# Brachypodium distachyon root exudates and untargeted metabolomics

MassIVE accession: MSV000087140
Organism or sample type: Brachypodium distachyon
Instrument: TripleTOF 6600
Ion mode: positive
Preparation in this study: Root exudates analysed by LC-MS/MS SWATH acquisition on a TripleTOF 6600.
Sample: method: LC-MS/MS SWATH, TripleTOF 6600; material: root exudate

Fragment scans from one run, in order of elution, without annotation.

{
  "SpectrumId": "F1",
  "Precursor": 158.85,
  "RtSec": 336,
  "Mz": [56.9643, 61.0100, 62.0179, 63.9977, 79.0208, 81.0157, 100.0744, 119.9166, 120.9220],
  "rel_int": [64, 144, 41, 550, 999, 41, 116, 156, 43]
}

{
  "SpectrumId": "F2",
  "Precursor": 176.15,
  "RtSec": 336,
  "Mz": [55.0551, 70.0647, 77.0382, 83.0851, 100.1123, 101.0031, 101.9985, 103.0509, 128.0487, 130.0643, 146.0579, 172.0976, 174.0522],
  "rel_int": [71, 83, 96, 135, 110, 999, 75, 47, 74, 352, 411, 57, 475]
}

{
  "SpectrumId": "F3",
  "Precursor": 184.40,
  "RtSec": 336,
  "Mz": [56.0496, 70.0639, 77.0387, 79.0207, 84.9575, 86.0948, 91.0535, 95.0489, 100.0750, 100.9908, 101.9971, 102.9682, 103.9398, 108.0285, 119.0009, 119.0488, 123.0425, 130.9513, 136.0743, 145.9753, 174.0051, 175.0038, 176.0034, 179.0011, 181.9526],
  "rel_int": [74, 54, 55, 101, 84, 95, 250, 76, 79, 79, 59, 138, 76, 118, 156, 150, 110, 223, 139, 45, 999, 120, 45, 53, 87]
}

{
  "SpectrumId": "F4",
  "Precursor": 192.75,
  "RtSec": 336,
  "Mz": [56.0497, 57.0572, 69.0693, 70.0650, 72.0798, 79.0207, 86.0593, 86.0958, 87.0663, 100.0751, 108.0100, 114.0902, 119.9173, 152.0357, 174.0036, 175.0047, 176.0015, 189.9818],
  "rel_int": [138, 58, 93, 245, 42, 49, 41, 371, 54, 999, 71, 297, 68, 157, 108, 78, 112, 219]
}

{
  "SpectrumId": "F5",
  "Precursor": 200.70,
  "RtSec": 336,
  "Mz": [70.0645, 86.0958, 100.0746, 101.0787, 114.0893, 197.0648, 198.0587],
  "rel_int": [77, 999, 209, 180, 41, 271, 195]
}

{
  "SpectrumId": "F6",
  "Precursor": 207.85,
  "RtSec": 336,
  "Mz": [70.0637, 79.0200, 86.0956, 87.0982, 88.0387, 95.0586, 100.0741, 132.0977, 166.0941, 174.0054, 196.0629],
  "rel_int": [47, 75, 999, 103, 43, 74, 270, 100, 64, 107, 110]
}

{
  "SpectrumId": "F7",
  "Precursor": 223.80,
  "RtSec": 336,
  "Mz": [70.0637, 79.0205, 84.0801, 100.0732, 103.0043, 114.0898, 120.0566, 125.9369, 127.9656, 130.0629, 131.0650, 132.0420, 135.0289, 139.0364, 140.9574, 142.9913, 146.9929, 152.0555, 157.0719, 158.0562, 166.0844, 174.0067, 175.0840, 196.0611, 218.0295, 219.0390, 220.0367, 222.1520],
  "rel_int": [89, 136, 82, 273, 561, 118, 225, 87, 93, 999, 92, 359, 165, 87, 134, 181, 196, 492, 270, 337, 90, 170, 176, 122, 115, 85, 235, 86]
}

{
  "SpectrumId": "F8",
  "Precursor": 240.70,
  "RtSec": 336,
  "Mz": [85.9714, 91.0540, 100.0738, 119.0481, 128.0481, 136.0748, 146.0573, 148.9614, 149.9614, 150.9580, 163.9848, 164.9840, 165.9823, 174.0056, 196.0617, 218.0310],
  "rel_int": [108, 55, 43, 49, 46, 150, 72, 722, 90, 131, 999, 153, 173, 66, 241, 244]
}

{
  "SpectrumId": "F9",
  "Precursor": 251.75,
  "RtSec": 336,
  "Mz": [100.0743, 114.0909, 119.0346, 119.9165, 134.9388, 136.0606, 137.0629, 155.8911, 170.9160, 172.9107, 174.0060, 196.0617, 218.0316, 219.0334, 220.0297, 234.0080],
  "rel_int": [107, 44, 107, 64, 50, 999, 65, 50, 138, 98, 150, 465, 442, 98, 105, 236]
}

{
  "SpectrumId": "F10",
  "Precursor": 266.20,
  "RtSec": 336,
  "Mz": [86.0955, 100.0743, 101.9490, 101.9976, 117.0202, 118.0218, 118.9464, 119.0329, 136.0604, 137.0625, 148.0580, 152.0529, 165.9577, 179.9622, 180.9813, 182.9780, 196.0623, 196.9741],
  "rel_int": [309, 70, 258, 57, 260, 46, 46, 66, 999, 59, 67, 99, 62, 158, 235, 54, 272, 66]
}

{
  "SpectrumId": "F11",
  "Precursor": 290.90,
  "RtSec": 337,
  "Mz": [86.0962, 100.0746, 100.9904, 110.0338, 114.0895, 118.9995, 121.9421, 135.0287, 136.9227, 136.9654, 137.9670, 138.9623, 143.1161, 151.9418, 152.0553, 153.0569, 161.0099, 173.0090, 174.0071, 175.0116, 179.0025, 196.0626, 201.0040, 214.9789, 216.9756, 218.0356, 219.0288, 220.0273],
  "rel_int": [91, 95, 42, 49, 45, 90, 54, 260, 44, 285, 41, 156, 55, 41, 999, 70, 90, 84, 47, 40, 52, 368, 83, 130, 68, 511, 109, 89]
}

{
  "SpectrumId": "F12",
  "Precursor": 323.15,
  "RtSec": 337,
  "Mz": [70.0646, 72.0805, 74.9302, 86.0958, 100.0741, 101.9482, 110.0704, 136.0611, 148.9609, 150.9557, 152.9431, 154.9409, 163.9840, 164.9853, 165.9822, 170.9154, 172.9106, 179.9618, 187.1415, 196.0613, 213.1208, 218.0316, 219.0314, 220.0285, 234.0087, 241.9965, 251.9778, 296.0421],
  "rel_int": [88, 112, 71, 104, 114, 141, 169, 180, 233, 72, 539, 226, 999, 160, 192, 95, 73, 450, 149, 970, 124, 694, 145, 134, 454, 251, 101, 204]
}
